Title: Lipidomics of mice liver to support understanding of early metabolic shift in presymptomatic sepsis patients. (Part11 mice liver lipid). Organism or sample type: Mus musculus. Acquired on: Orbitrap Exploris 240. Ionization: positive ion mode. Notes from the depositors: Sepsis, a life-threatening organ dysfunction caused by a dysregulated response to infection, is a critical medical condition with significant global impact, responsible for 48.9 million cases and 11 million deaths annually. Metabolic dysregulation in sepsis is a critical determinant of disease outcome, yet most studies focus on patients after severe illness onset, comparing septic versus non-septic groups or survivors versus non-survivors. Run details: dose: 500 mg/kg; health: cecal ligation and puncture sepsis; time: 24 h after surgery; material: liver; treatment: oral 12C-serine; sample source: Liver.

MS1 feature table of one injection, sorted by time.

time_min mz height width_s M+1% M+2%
15.39 820.737 3.7e5 5 61 -
15.39 1013.698 3.2e5 5 75 33
15.39 997.727 2.7e5 5 83 -
15.39 785.608 2.5e5 5 68 -
15.39 1447.962 1.9e5 5 80 55
15.40 1443.006 5.1e5 5 88 38
15.40 992.774 4.7e5 4 75 30
15.40 847.756 3.5e5 10 32 -
15.40 806.722 1.7e5 5 62 -
15.40 1367.405 1.7e5 3 84 75
15.40 765.093 1.6e5 3 - -
15.41 790.692 1.2e6 10 56 26
15.41 878.256 4.0e5 3 167 -
15.41 832.739 2.6e5 10 77 -
15.41 1128.315 2.5e5 5 109 95
15.42 795.647 7.7e5 10 51 -
15.42 811.622 4.7e5 9 57 19
15.44 846.753 5.9e5 10 - -
15.44 1473.976 5.8e5 5 87 47
15.44 1451.995 2.8e5 4 87 38
15.44 1495.951 1.7e5 4 70 40
15.46 821.663 1.6e6 7 50 15
15.46 837.637 1.1e6 6 63 26
15.46 858.755 6.8e5 6 54 -
15.47 897.695 1.3e6 12 - -
15.47 872.769 1.3e6 7 58 19
15.47 913.668 1.2e6 11 61 -
15.47 1484.449 7.0e5 4 131 -
15.47 934.785 5.1e5 18 - -
15.47 890.723 1.6e5 4 - -
15.49 1495.037 1.4e5 5 64 -
15.50 720.538 1.6e5 23 - -
15.50 724.718 1.5e5 4 64 -
15.50 898.168 1.4e5 11 - -
15.52 884.770 1.1e6 6 62 -
15.52 973.725 4.3e5 5 59 -
15.52 883.752 2.2e5 6 - -
15.52 996.798 2.1e5 5 - -
15.53 968.770 7.1e5 5 66 -
15.53 989.700 4.5e5 4 62 35
